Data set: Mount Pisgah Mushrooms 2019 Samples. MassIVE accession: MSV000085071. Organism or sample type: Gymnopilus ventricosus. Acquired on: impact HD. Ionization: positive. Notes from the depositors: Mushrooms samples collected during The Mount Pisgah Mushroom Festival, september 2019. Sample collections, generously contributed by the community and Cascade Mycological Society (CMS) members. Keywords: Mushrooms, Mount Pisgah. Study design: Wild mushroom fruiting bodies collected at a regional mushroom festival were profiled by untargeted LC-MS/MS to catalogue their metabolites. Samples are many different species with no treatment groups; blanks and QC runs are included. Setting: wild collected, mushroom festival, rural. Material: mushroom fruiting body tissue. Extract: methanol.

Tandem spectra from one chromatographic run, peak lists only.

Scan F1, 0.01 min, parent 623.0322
m/z 289.9310 6, 291.9263 4, 329.9475 4, 331.9435 10, 351.9499 10, 353.9470 5, 393.9630 20, 413.9696 14, 415.9664 10, 455.9816 19, 457.9816 6, 475.9889 22, 477.9848 35, 478.9800 4, 540.0036 85, 541.0078 9, 558.0137 25, 623.0305 100

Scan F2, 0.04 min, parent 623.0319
m/z 289.9300 5, 331.9442 12, 351.9505 8, 353.9461 4, 373.9550 4, 393.9619 22, 395.9557 4, 413.9691 13, 415.9651 12, 455.9822 17, 457.9789 6, 475.9891 20, 477.9845 35, 540.0034 86, 541.0068 11, 558.0159 28, 623.0312 100

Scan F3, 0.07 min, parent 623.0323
m/z 329.9473 4, 331.9433 9, 351.9489 8, 393.9648 23, 395.9564 5, 413.9698 11, 415.9663 11, 455.9828 19, 457.9797 5, 475.9875 18, 477.9834 37, 540.0039 93, 541.0077 7, 558.0156 27, 623.0316 100

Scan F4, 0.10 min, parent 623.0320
m/z 269.9211 5, 290.9149 4, 331.9441 8, 351.9512 6, 393.9633 18, 413.9694 11, 415.9661 9, 455.9815 16, 457.9770 5, 475.9888 19, 477.9841 30, 540.0034 86, 541.0093 11, 558.0164 30, 623.0314 100

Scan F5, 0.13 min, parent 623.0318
m/z 289.9301 5, 331.9433 10, 351.9504 6, 373.9554 5, 393.9619 19, 413.9711 12, 415.9632 10, 455.9823 16, 457.9771 7, 475.9902 16, 477.9848 29, 540.0027 88, 541.0052 7, 558.0139 26, 623.0308 100

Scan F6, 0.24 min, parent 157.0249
m/z 68.9501 7, 69.9493 4, 81.0121 13, 81.9833 6, 82.0208 12, 83.0307 27, 86.9615 17, 93.0153 38, 96.9587 8, 104.9758 6, 109.9809 6, 110.0442 100, 111.0448 7, 119.9965 4, 127.9930 10, 146.0076 5

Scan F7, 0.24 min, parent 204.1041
m/z 84.0506 40, 100.9803 29, 112.9811 28, 118.9921 21, 120.9267 16, 138.9391 41, 142.9939 100, 143.9955 22, 148.9361 24, 154.9954 38, 156.9521 56, 157.0112 20, 161.0082 41, 161.9582 14, 173.0074 23, 174.9644 36, 179.9690 24, 185.0088 21

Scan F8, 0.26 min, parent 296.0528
m/z 86.0662 25, 104.0787 100, 105.0819 5, 161.9738 5, 212.8386 3, 236.9761 29, 237.9788 3, 238.9720 2, 296.0522 11

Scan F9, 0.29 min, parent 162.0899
m/z 58.0341 2, 84.9980 43, 101.0310 7, 102.0630 85, 103.0104 71, 103.0653 4, 104.0136 3, 160.1130 5, 162.0896 100

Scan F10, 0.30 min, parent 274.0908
m/z 70.0317 13, 84.0132 8, 84.0499 13, 112.0608 10, 116.0438 20, 130.0238 8, 142.9946 28, 158.0694 20, 161.0081 16, 173.0091 8, 175.0974 46, 185.0081 8, 187.0162 100, 200.0652 7, 215.0124 7, 257.1470 6, 272.1544 10, 274.0914 17

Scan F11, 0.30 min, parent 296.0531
m/z 84.0162 4, 84.0495 9, 86.0657 27, 104.0792 100, 105.0828 9, 116.0461 6, 117.9788 3, 118.0580 4, 125.0118 3, 136.0368 8, 142.9942 3, 152.0323 4, 161.9720 16, 163.9721 3, 166.0500 7, 213.0676 7, 236.9756 19, 296.0508 7

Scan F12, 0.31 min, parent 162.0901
m/z 60.0501 2, 83.0177 2, 84.0126 3, 84.9979 57, 86.0007 2, 98.0316 3, 101.0315 5, 102.0629 87, 103.0107 63, 103.0665 2, 104.0133 4, 160.1104 9, 162.0902 100

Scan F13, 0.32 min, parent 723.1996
m/z 381.0714 100, 382.0749 16, 383.0724 10

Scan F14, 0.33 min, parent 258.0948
m/z 86.0660 19, 98.9553 11, 104.0788 48, 105.0824 2, 124.0133 100, 124.9739 73, 125.0164 6, 166.0406 10, 184.0531 39, 258.0951 4

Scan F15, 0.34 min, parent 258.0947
m/z 86.0664 10, 98.9550 6, 104.0789 29, 124.0132 100, 124.9738 40, 125.0161 6, 126.0404 3, 130.0239 3, 166.0406 6, 184.0529 23

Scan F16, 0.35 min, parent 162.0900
m/z 70.0328 17, 81.0393 7, 81.9982 12, 83.0181 14, 84.0146 8, 84.9979 55, 87.0141 6, 98.0297 6, 101.0316 15, 102.0265 9, 102.0624 90, 103.0102 78, 103.0643 6, 110.0431 5, 117.0287 5, 160.0871 8, 160.1115 29, 162.0902 100

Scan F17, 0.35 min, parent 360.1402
m/z 69.0017 7, 72.0487 6, 81.0025 4, 84.9981 100, 86.0012 4, 91.0088 6, 96.9997 35, 99.0154 9, 103.0105 4, 109.0000 21, 115.0118 9, 116.0438 5, 127.0131 68, 128.0152 4, 129.0757 4, 145.0256 85, 146.0296 4, 163.0368 15

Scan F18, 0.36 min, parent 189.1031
m/z 70.0328 77, 71.0363 3, 72.0484 100, 73.0527 7, 81.0387 4, 82.0345 12, 84.0131 4, 84.0500 12, 96.0515 3, 98.0314 2, 110.0442 3, 112.0464 2, 116.0431 82, 117.0466 6, 128.0446 10, 142.0616 8, 144.0803 5, 144.1180 3

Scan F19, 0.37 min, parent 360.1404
m/z 72.0487 8, 81.0015 7, 84.9979 100, 86.0663 10, 96.9991 44, 99.0159 9, 109.0005 32, 115.0125 9, 116.0439 14, 127.0128 69, 129.0771 11, 130.0247 8, 136.0382 9, 145.0254 74, 163.0381 21, 175.0984 8, 187.0871 14, 189.1033 7

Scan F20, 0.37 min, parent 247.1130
m/z 69.0372 8, 70.0322 9, 72.0487 18, 84.0135 36, 84.0506 5, 84.9979 17, 86.0659 88, 95.9789 14, 102.0261 7, 113.0073 100, 114.0101 6, 116.0431 19, 128.0443 6, 130.0247 14, 133.0350 7, 144.0776 5, 148.0364 5, 183.0923 8

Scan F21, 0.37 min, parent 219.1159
m/z 69.0378 4, 70.0325 16, 72.0485 11, 74.0280 19, 82.0341 2, 84.0134 14, 86.0661 100, 87.0698 2, 114.0286 2, 116.0436 28, 126.0657 3, 130.0392 11, 132.0190 5, 157.0512 5, 157.0740 4, 158.0367 7, 172.0764 3, 199.0918 2

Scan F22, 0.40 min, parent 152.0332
m/z 79.9928 4, 82.0089 3, 92.9793 3, 107.0071 7, 109.0227 2, 110.0069 32, 128.0197 4, 134.0215 5, 135.0049 100, 136.0070 7, 152.0332 26

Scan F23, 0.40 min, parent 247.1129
m/z 69.0380 7, 70.0320 7, 72.0486 24, 84.0135 55, 84.0499 8, 84.9978 9, 86.0309 9, 86.0662 100, 102.0265 7, 113.0078 46, 116.0434 10, 118.0591 8, 128.0446 9, 130.0244 6, 138.0652 9, 139.0612 6, 144.0773 7, 183.0921 25

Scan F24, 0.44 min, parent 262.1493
m/z 84.0143 3, 84.0499 10, 84.9979 100, 86.0016 4, 86.0660 19, 101.0318 4, 102.0264 3, 103.0107 9, 130.0243 5, 144.0776 15, 145.0254 5, 148.0369 5, 159.0420 6, 185.0604 3, 203.0723 7, 262.1498 25

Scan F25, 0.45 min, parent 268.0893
m/z 119.0083 3, 136.0369 100, 137.0212 11, 137.0377 6, 152.0332 11

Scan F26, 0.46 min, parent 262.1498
m/z 84.0503 5, 84.9978 100, 86.0017 4, 86.0661 7, 101.0312 3, 103.0108 8, 130.0240 2, 144.0779 14, 145.0253 3, 148.0369 3, 159.0425 6, 185.0593 3, 203.0724 5, 262.1499 22

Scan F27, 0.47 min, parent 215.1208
m/z 70.0325 39, 72.0487 66, 110.0430 2, 116.0436 100, 117.0459 3

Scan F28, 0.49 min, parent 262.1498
m/z 84.0499 4, 84.9978 100, 86.0009 5, 86.0661 5, 101.0317 3, 103.0103 9, 129.0516 2, 144.0777 16, 145.0254 3, 159.0426 6, 203.0717 5, 262.1492 19

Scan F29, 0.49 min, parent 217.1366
m/z 70.0327 28, 72.0485 100, 73.0523 6, 116.0436 44, 117.0464 4, 118.0608 3

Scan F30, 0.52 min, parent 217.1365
m/z 70.0325 29, 72.0487 100, 73.0503 3, 86.0652 2, 91.0247 3, 116.0435 69, 117.0455 4, 118.0589 3, 159.0452 3
